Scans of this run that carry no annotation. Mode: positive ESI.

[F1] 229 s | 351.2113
123.077, 248
125.057, 375
144.077, 364
157.021, 421
167.105, 560
185.093, 248
199.210, 318
201.134, 300
204.961, 323
213.120, 341
293.171, 399
298.999, 277
302.927, 387
332.220, 289
334.154, 248
334.187, 237
338.102, 271
351.212, 999

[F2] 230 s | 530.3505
129.090, 639
133.080, 424
147.105, 611
159.083, 402
197.075, 395
199.101, 417
208.109, 424
214.921, 481
226.054, 417
231.121, 582
242.157, 489
255.165, 446
409.971, 395
447.110, 532
459.256, 417
498.473, 431
507.497, 460
530.352, 999

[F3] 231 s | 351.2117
153.100, 248
194.084, 220
197.125, 189
209.071, 324
221.146, 166
239.104, 261
267.154, 135
267.999, 283
268.918, 220
277.199, 225
305.997, 347
310.111, 207
316.105, 198
333.208, 248
335.187, 122
336.214, 171
349.186, 257
351.214, 999

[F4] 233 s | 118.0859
80.995, 160
118.086, 999

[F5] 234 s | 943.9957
137.058, 999
177.057, 466
254.112, 428
261.038, 428
331.120, 503
341.175, 511
409.170, 436
430.170, 428
445.112, 428
499.055, 390
516.371, 556
588.633, 526
636.105, 376
639.187, 428
654.232, 466
797.615, 383
832.264, 406
839.996, 428

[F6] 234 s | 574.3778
103.074, 556
111.076, 795
133.083, 492
143.100, 394
157.083, 373
181.042, 443
208.109, 366
217.051, 506
232.765, 485
283.102, 422
292.110, 485
307.090, 380
414.265, 450
461.188, 380
494.275, 394
521.352, 408
543.177, 443
574.385, 999

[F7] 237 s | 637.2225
193.086, 335
203.067, 367
231.073, 360
260.140, 455
271.091, 417
275.079, 348
293.171, 341
319.109, 322
331.084, 576
335.170, 303
337.109, 297
355.129, 392
405.160, 297
425.123, 291
545.683, 348
565.952, 379
635.211, 417
637.230, 999

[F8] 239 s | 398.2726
97.100, 239
103.075, 388
106.105, 422
117.083, 343
144.935, 239
147.103, 507
173.094, 234
177.095, 278
181.002, 268
211.158, 373
257.183, 244
264.135, 244
303.115, 283
336.157, 338
345.242, 273
381.181, 268
396.242, 303
398.274, 999

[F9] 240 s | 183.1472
97.063, 581
113.964, 472
125.092, 599
134.949, 54
141.088, 427
141.961, 654
148.809, 173
156.138, 999
159.967, 381
161.959, 599
164.114, 263
165.091, 91
177.977, 645
183.149, 372

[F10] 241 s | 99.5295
79.015, 999
88.020, 333
96.875, 379

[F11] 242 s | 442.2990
103.074, 455
159.120, 294
163.079, 256
191.121, 294
197.134, 303
219.158, 256
239.089, 270
246.130, 289
275.204, 265
277.985, 308
304.060, 374
387.142, 289
407.114, 265
407.272, 317
410.108, 308
427.186, 260
440.732, 346
442.297, 999

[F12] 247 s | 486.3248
101.059, 442
103.074, 467
107.090, 483
147.097, 491
211.129, 434
221.114, 393
249.130, 418
251.158, 483
259.128, 434
264.128, 401
275.164, 401
285.136, 418
288.134, 385
298.115, 401
303.152, 475
317.269, 434
484.227, 557
486.320, 999

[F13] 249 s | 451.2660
127.068, 639
151.070, 627
192.073, 604
229.917, 604
235.171, 743
247.073, 639
277.822, 883
279.175, 743
310.139, 639
331.051, 767
335.187, 999
390.257, 593
393.161, 779
393.228, 581
413.252, 674
416.221, 674
417.256, 662
433.250, 593

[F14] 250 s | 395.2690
118.087, 999
119.087, 321
168.108, 368
169.038, 280
170.078, 352
183.097, 274
195.127, 300
239.138, 254
247.129, 228
275.197, 217
278.200, 347
334.118, 378
357.117, 228
359.153, 254
359.258, 295
366.190, 233
379.288, 223
393.272, 238

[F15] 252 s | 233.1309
75.990, 45
91.052, 410
100.039, 447
105.071, 470
117.065, 82
127.077, 418
142.084, 313
179.108, 320
204.094, 313
207.926, 298
213.103, 388
215.096, 410
215.128, 350
217.110, 336
233.129, 999

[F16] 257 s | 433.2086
105.071, 275
110.102, 263
111.041, 240
155.071, 278
155.116, 233
167.110, 229
173.083, 252
189.057, 259
217.103, 366
221.117, 278
223.156, 290
256.138, 233
284.147, 271
291.129, 214
413.229, 236
413.659, 225
414.247, 244
433.211, 999

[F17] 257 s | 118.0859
80.941, 144
103.015, 132
118.083, 999

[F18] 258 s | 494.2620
151.099, 468
155.069, 468
187.160, 578
199.092, 570
215.119, 437
216.179, 492
225.105, 390
247.141, 515
261.142, 570
389.210, 398
433.192, 515
443.273, 421
459.239, 398
477.227, 999
478.232, 500
480.338, 390
491.168, 406
494.259, 406

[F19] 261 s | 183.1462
85.098, 233
123.040, 270
140.996, 436
141.961, 413
155.069, 330
156.136, 631
159.970, 601
165.098, 443
177.984, 819
183.144, 999

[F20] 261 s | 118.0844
107.037, 363
110.875, 85
118.085, 999

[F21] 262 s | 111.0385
87.002, 999
88.017, 547
96.006, 643
97.025, 567
99.011, 817
106.013, 643
109.037, 605

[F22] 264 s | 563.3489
91.054, 890
155.071, 937
163.104, 812
181.045, 828
245.074, 905
246.061, 765
293.170, 905
295.056, 999
317.162, 828
364.161, 812
417.163, 952
422.266, 796
433.272, 874
458.796, 812
463.290, 796
467.184, 765
544.354, 796
561.396, 828

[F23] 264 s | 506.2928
151.080, 546
209.140, 495
215.087, 452
227.129, 999
227.167, 538
245.127, 487
248.020, 555
250.947, 512
265.143, 563
267.124, 461
301.159, 819
423.193, 512
425.806, 598
430.921, 461
443.293, 461
454.272, 504
471.266, 452
498.495, 461

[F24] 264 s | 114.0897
96.086, 130
114.090, 999

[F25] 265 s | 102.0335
77.091, 107
84.957, 999
97.031, 696
100.021, 232
100.134, 375

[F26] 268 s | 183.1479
97.968, 268
101.053, 165
110.027, 170
111.116, 211
112.116, 258
123.044, 216
141.954, 273
143.991, 309
156.135, 494
156.158, 227
157.141, 330
159.035, 155
159.970, 283
160.977, 165
165.089, 175
183.152, 999

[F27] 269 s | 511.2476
140.066, 284
151.104, 284
151.121, 431
165.129, 536
180.150, 284
187.116, 368
227.131, 289
233.075, 347
236.141, 300
240.172, 342
285.116, 305
332.724, 284
341.219, 321
366.868, 279
425.192, 342
498.504, 268
508.151, 273
511.244, 999

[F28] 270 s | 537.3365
127.108, 657
144.103, 567
165.091, 594
202.116, 495
283.179, 459
297.115, 486
308.154, 495
317.212, 477
327.164, 504
362.233, 603
393.137, 513
419.187, 468
419.232, 459
475.106, 477
482.283, 504
483.563, 468
535.286, 999
537.339, 711

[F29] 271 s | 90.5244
88.022, 999
88.522, 344

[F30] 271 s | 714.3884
137.056, 550
173.078, 500
177.114, 999
209.074, 500
221.132, 466
235.122, 559
249.114, 576
283.152, 559
310.139, 542
379.215, 601
502.128, 457
557.236, 466
563.999, 457
659.434, 440
675.416, 491
695.285, 601
698.334, 449
714.392, 804

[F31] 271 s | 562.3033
87.040, 808
133.086, 730
135.978, 606
168.111, 763
181.125, 752
189.095, 999
197.910, 730
244.070, 606
275.147, 584
333.007, 674
350.156, 674
357.147, 595
368.228, 640
421.212, 730
423.214, 640
443.260, 730
507.367, 640
560.205, 719

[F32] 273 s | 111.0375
79.019, 389
87.004, 395
88.023, 999
96.012, 461
97.008, 138
97.025, 359
97.049, 437
101.025, 96
111.040, 431

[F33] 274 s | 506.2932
118.105, 410
151.111, 472
159.080, 503
167.105, 387
171.096, 821
189.123, 589
209.112, 581
227.130, 999
283.145, 759
331.189, 426
378.206, 457
390.136, 503
414.265, 488
428.260, 496
471.263, 627
504.273, 410
504.305, 496
504.349, 410

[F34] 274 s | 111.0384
88.016, 400
92.077, 546
99.007, 799
99.099, 280
111.037, 999

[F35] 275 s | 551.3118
95.048, 645
133.089, 784
147.112, 591
151.029, 602
227.863, 763
243.152, 676
245.139, 634
253.957, 612
290.204, 795
292.018, 698
296.229, 569
364.238, 580
453.202, 612
519.326, 666
537.006, 709
548.366, 676
549.260, 999
549.308, 913

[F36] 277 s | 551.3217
143.110, 730
177.108, 473
217.215, 401
254.084, 368
255.153, 388
277.183, 421
290.215, 394
324.147, 361
331.142, 388
356.802, 434
382.249, 368
401.236, 526
484.333, 394
527.005, 375
540.517, 375
549.319, 381
549.334, 460
549.378, 999

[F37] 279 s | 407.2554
129.070, 337
139.052, 549
173.120, 417
179.065, 457
193.116, 324
195.093, 410
211.140, 384
231.158, 384
287.197, 437
353.247, 357
363.217, 318
371.186, 430
371.225, 503
389.252, 351
389.959, 304
405.216, 410
405.251, 304
407.255, 999

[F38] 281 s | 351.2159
90.976, 550
125.092, 494
139.051, 898
141.098, 449
169.113, 595
171.117, 629
191.121, 539
222.085, 438
240.145, 415
244.138, 404
260.987, 382
263.114, 674
285.153, 483
286.171, 662
316.229, 516
317.223, 505
335.038, 999
342.138, 449

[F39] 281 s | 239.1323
89.052, 574
121.103, 444
163.074, 999
163.107, 83
167.066, 453
178.109, 435
181.122, 500
196.075, 721
221.148, 351

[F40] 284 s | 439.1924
100.082, 242
139.114, 378
140.069, 307
217.159, 284
237.110, 301
257.036, 272
283.092, 349
289.110, 230
297.105, 272
317.222, 236
324.250, 236
376.136, 284
407.206, 242
419.187, 260
419.224, 272
422.323, 254
437.241, 650
439.198, 999

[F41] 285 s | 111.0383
79.017, 856
88.025, 844
91.022, 535
96.008, 999
97.028, 738
102.029, 738

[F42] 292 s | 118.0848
80.912, 13
98.954, 164
118.085, 999

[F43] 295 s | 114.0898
96.080, 261
97.059, 166
97.078, 127
114.091, 999

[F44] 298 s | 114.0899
75.716, 20
90.518, 229
91.797, 189
99.336, 202
103.607, 126
111.994, 209
114.091, 999

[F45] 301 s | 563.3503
102.051, 629
107.088, 999
121.068, 595
135.078, 853
141.098, 685
204.108, 651
231.118, 673
234.979, 595
293.225, 898
299.158, 831
330.209, 617
346.069, 595
377.085, 640
415.233, 617
442.696, 876
544.267, 606
560.201, 651
560.837, 673

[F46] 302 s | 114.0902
97.946, 67
114.091, 999

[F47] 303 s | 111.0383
77.998, 282
79.016, 376
87.003, 277
88.021, 999
91.024, 307
96.014, 237
97.029, 326
97.092, 69
99.012, 653
100.033, 351

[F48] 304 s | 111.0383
87.002, 224
88.021, 999
92.942, 212
96.006, 209
97.028, 518
99.013, 492
100.027, 48
107.090, 179
108.960, 231
108.979, 134

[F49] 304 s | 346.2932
91.056, 280
99.079, 265
105.033, 224
134.103, 296
155.105, 520
187.127, 270
192.103, 387
195.096, 285
212.103, 224
227.199, 999
293.210, 331
303.862, 235
311.220, 428
315.155, 372
326.995, 240
328.322, 301
344.023, 250
346.295, 362

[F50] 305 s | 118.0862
102.067, 194
118.086, 999

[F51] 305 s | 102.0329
88.020, 446
88.128, 208
88.302, 144
90.522, 453
90.781, 129
97.024, 338
97.529, 431
99.529, 999

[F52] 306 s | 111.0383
74.971, 725
75.012, 166
77.996, 488
87.001, 654
88.023, 975
91.022, 701
93.952, 547
95.110, 738
97.029, 738
99.013, 999
100.029, 214

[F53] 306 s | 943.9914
163.104, 375
257.192, 309
301.144, 402
336.181, 275
365.198, 288
369.140, 396
375.207, 335
437.141, 302
456.928, 369
481.318, 288
507.201, 295
551.394, 288
613.079, 342
870.850, 282
874.486, 295
881.601, 329
891.510, 309
943.991, 999

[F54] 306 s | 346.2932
106.037, 391
109.099, 285
115.086, 346
163.064, 268
227.203, 999
242.086, 380
248.810, 318
283.145, 285
288.117, 296
288.897, 251
306.978, 268
308.094, 363
311.214, 246
313.199, 279
313.245, 285
316.663, 335
319.187, 262
337.758, 329

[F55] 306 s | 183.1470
97.065, 278
141.951, 190
147.937, 329
156.134, 677
156.165, 576
159.967, 329
162.972, 38
177.982, 316
183.149, 999

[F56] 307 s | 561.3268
123.044, 662
139.062, 610
175.105, 641
183.129, 641
185.120, 620
190.108, 620
207.132, 610
214.117, 568
220.939, 704
245.142, 589
249.138, 631
329.032, 768
338.760, 736
373.227, 610
387.239, 704
450.986, 589
544.317, 999
559.318, 862

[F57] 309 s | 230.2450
99.079, 697
109.103, 250
154.066, 999
177.163, 460
193.124, 592
201.916, 539

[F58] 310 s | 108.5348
87.001, 504
98.510, 999

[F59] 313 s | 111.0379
79.017, 567
87.004, 999
88.021, 925
100.027, 604
111.039, 604

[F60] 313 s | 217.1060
107.084, 599
125.097, 536
135.927, 436
165.096, 309
179.103, 445
183.091, 381
187.004, 91
198.975, 272
200.101, 372
217.109, 999

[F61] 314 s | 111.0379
87.004, 944
88.022, 999
89.000, 985
93.958, 671
99.007, 780
109.041, 876

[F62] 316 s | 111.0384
87.001, 951
88.024, 698
97.033, 999
98.072, 824
99.013, 888

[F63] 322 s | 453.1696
140.065, 201
159.113, 168
165.007, 174
179.135, 178
196.055, 191
233.148, 245
247.095, 161
277.007, 194
325.767, 201
335.137, 174
373.442, 184
383.186, 205
383.256, 184
393.326, 349
408.849, 158
414.221, 158
435.195, 168
453.164, 999

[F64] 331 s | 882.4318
155.072, 395
173.080, 411
217.112, 999
221.070, 516
254.956, 532
273.163, 395
278.963, 459
281.209, 387
309.188, 395
329.072, 483
344.212, 572
344.315, 459
352.978, 395
644.694, 411
666.760, 467
825.352, 395
837.251, 395
882.434, 419

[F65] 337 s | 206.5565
105.031, 999
140.944, 729
149.105, 476
158.157, 95
161.128, 919
179.005, 777
195.038, 380
197.006, 809

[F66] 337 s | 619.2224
101.097, 269
139.114, 269
179.000, 335
227.123, 297
228.179, 325
268.065, 353
283.022, 273
311.061, 278
318.190, 363
321.115, 264
321.151, 320
337.839, 264
339.174, 339
371.068, 542
469.068, 269
581.343, 438
600.285, 292
619.215, 999

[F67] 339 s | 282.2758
91.056, 608
109.099, 640
115.072, 586
123.075, 369
138.124, 586
141.053, 445
144.106, 630
167.102, 706
175.158, 771
207.099, 565
207.179, 434
220.925, 521
245.217, 380
252.275, 510
263.234, 999
266.112, 576
275.108, 423
280.303, 413

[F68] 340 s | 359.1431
101.059, 442
111.043, 420
136.922, 999
154.929, 702
163.074, 427
164.081, 405
201.120, 333
227.123, 369
229.159, 492
255.236, 398
277.173, 413
323.109, 384
325.243, 470
327.254, 456
341.128, 340
341.186, 340
341.382, 391
342.157, 500

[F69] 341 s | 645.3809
127.110, 411
137.091, 348
140.073, 348
149.059, 371
183.178, 337
191.146, 354
193.116, 342
253.144, 394
333.120, 354
334.115, 400
337.116, 605
345.170, 999
346.173, 342
364.187, 422
375.219, 388
385.271, 428
397.151, 342
415.245, 394

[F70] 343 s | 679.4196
98.068, 433
143.184, 455
163.003, 419
183.183, 419
190.097, 441
224.140, 426
267.148, 455
319.216, 478
337.273, 433
340.218, 999
345.168, 426
367.141, 602
379.128, 455
415.298, 463
493.316, 426
661.381, 433
677.339, 455
677.387, 624

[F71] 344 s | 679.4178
125.059, 533
171.117, 432
183.075, 550
183.175, 542
217.106, 500
251.127, 432
264.225, 508
285.697, 449
337.108, 474
340.213, 508
345.700, 491
367.155, 999
419.281, 618
429.215, 440
477.350, 508
504.358, 483
677.379, 457
679.408, 508

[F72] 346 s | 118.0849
118.084, 999

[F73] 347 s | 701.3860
179.971, 808
215.122, 889
216.819, 712
224.169, 739
229.170, 808
265.237, 712
279.182, 712
280.199, 808
366.137, 725
368.247, 834
483.266, 794
600.012, 999
636.733, 848
638.451, 725
649.426, 808
664.370, 753
699.291, 725
699.328, 794

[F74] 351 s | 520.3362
104.107, 504
104.122, 267
105.110, 228
121.061, 228
133.078, 232
149.134, 223
163.074, 254
184.072, 999
184.099, 386
204.128, 254
233.075, 285
267.161, 259
293.212, 237
335.286, 245
453.299, 272
460.198, 232
490.169, 315
520.331, 758

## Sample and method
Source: Homo sapiens
Mass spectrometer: maXis
Study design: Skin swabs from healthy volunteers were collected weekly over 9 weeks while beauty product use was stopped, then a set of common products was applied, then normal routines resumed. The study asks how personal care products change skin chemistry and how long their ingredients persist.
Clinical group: healthy
Time: week 9
Treatment: personal products resumed
Material: skin swab, Arm
Method: C18 positive ESI, maXis Q-TOF
Data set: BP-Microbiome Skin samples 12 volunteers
